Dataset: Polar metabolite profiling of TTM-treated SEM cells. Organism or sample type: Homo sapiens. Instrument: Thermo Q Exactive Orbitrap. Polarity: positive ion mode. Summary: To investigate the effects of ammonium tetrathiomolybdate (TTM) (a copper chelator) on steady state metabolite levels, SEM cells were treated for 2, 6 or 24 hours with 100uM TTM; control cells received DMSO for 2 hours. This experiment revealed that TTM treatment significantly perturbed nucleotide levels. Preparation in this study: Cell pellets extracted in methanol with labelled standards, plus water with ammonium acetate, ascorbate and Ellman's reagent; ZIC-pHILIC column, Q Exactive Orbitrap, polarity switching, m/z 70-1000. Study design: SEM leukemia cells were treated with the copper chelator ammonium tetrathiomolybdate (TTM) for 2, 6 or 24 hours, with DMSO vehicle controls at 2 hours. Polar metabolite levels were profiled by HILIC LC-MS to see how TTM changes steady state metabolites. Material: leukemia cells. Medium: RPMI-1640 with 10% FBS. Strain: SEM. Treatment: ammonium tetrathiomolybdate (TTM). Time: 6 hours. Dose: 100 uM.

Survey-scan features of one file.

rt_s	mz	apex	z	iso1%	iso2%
969	155.107	2.3e5	-	-	-
969	170.118	2.1e5	-	-	-
969	109.102	1.9e5	-	-	-
969	143.082	1.8e5	-	-	-
969	198.113	1.3e5	-	-	-
969	212.128	1.2e5	-	-	-
969	199.181	1.1e5	-	-	-
969	150.027	1.1e5	-	-	-
969	214.100	1.0e5	-	-	-
969	400.245	9.8e4	-	-	-
970	239.140	7.5e5	1	14	-
970	428.277	2.8e5	-	-	-
970	89.108	2.1e5	-	-	-
970	244.191	1.8e5	-	-	-
973	194.085	3.4e5	-	-	-
973	241.155	1.5e5	-	-	-
973	132.102	1.1e5	-	-	-
973	205.087	1.1e5	-	-	-
973	277.201	9.9e4	-	-	-
973	252.160	9.5e4	-	-	-
974	329.006	3.8e5	-	-	-
974	436.343	2.5e5	1	32	-
974	399.252	1.8e5	-	-	-
974	156.139	1.8e5	-	-	-
974	180.045	1.4e5	-	-	-
974	254.176	1.2e5	-	-	-
974	163.076	9.7e4	-	-	-
974	173.118	9.7e4	-	-	-
975	139.051	1.5e5	-	-	-
975	190.050	1.2e5	-	-	-
983	391.962	1.1e5	-	-	-
999	274.995	1.2e5	-	-	-
1004	400.889	1.5e5	-	-	-
1006	164.067	9.8e4	-	-	-
1012	117.114	1.1e5	-	-	-
1019	322.911	1.1e5	-	-	-
1021	396.917	1.2e5	-	-	-
1021	346.983	9.5e4	-	-	-
1025	311.946	1.4e5	-	-	-
1026	198.002	9.6e4	-	-	-
1029	185.093	4.8e5	-	-	-
1029	147.077	4.6e5	-	-	-
1029	177.087	1.8e5	-	-	-
1029	219.098	1.8e5	-	-	-
1029	201.088	1.3e5	-	-	-
1040	117.066	1.7e5	-	-	-
1041	250.051	1.8e5	-	-	-
1052	440.945	1.2e5	-	-	-
1061	378.901	1.4e5	-	-	-
1061	261.121	1.1e5	-	-	-
1066	351.938	2.8e5	-	-	-
1066	382.878	1.3e5	-	-	-
1072	452.882	2.6e5	1	21	-
1072	375.938	2.1e5	-	-	-
1072	161.051	1.9e5	-	-	-
1072	278.904	1.2e5	-	-	-
1077	393.949	1.1e5	-	-	-
1078	143.040	3.7e5	-	-	-
1078	197.017	1.3e5	-	-	-
1078	297.961	1.2e5	-	-	-
1078	193.095	1.1e5	-	-	-
1078	304.900	9.5e4	-	-	-
1079	374.904	3.8e5	1	15	11
1079	438.843	1.5e5	-	-	-
1079	119.040	9.7e4	-	-	-
1085	135.077	1.1e5	-	-	-
1085	140.959	9.8e4	-	-	-
1085	300.886	9.5e4	-	-	-
1088	144.928	8.3e5	-	-	-
1088	202.922	1.8e5	-	-	-
1088	296.927	1.6e5	-	-	-
1088	105.066	1.3e5	-	-	-
1088	422.868	1.1e5	-	-	-
1088	202.934	1.1e5	-	-	-
1088	74.099	9.6e4	-	-	-
1089	250.892	2.4e5	-	-	-
1089	218.949	9.5e4	-	-	-
1090	290.885	2.4e5	-	-	-
1090	396.849	1.3e5	-	-	-
1091	356.857	1.6e5	-	-	-
1094	202.069	1.0e5	-	-	-
1097	625.788	1.5e5	-	-	-
1098	181.034	1.1e5	-	-	-
1099	158.166	3.9e5	-	-	-
1099	135.102	2.1e5	-	-	-
1099	405.200	1.3e5	-	-	-
1099	250.178	1.3e5	-	-	-
1101	179.036	2.5e5	-	-	-
1101	128.943	2.0e5	-	-	-
1101	149.060	1.2e5	-	-	-
1101	235.081	1.1e5	-	-	-
1101	245.234	9.6e4	-	-	-
1102	256.059	1.2e5	-	-	-
1104	948.768	3.5e5	-	-	-
1104	164.007	1.1e5	-	-	-
1105	198.149	1.3e5	-	-	-
1105	100.076	1.3e5	-	-	-
1106	217.105	6.6e5	-	-	-
1106	128.945	5.1e5	-	-	-
1106	342.898	3.4e5	-	-	-
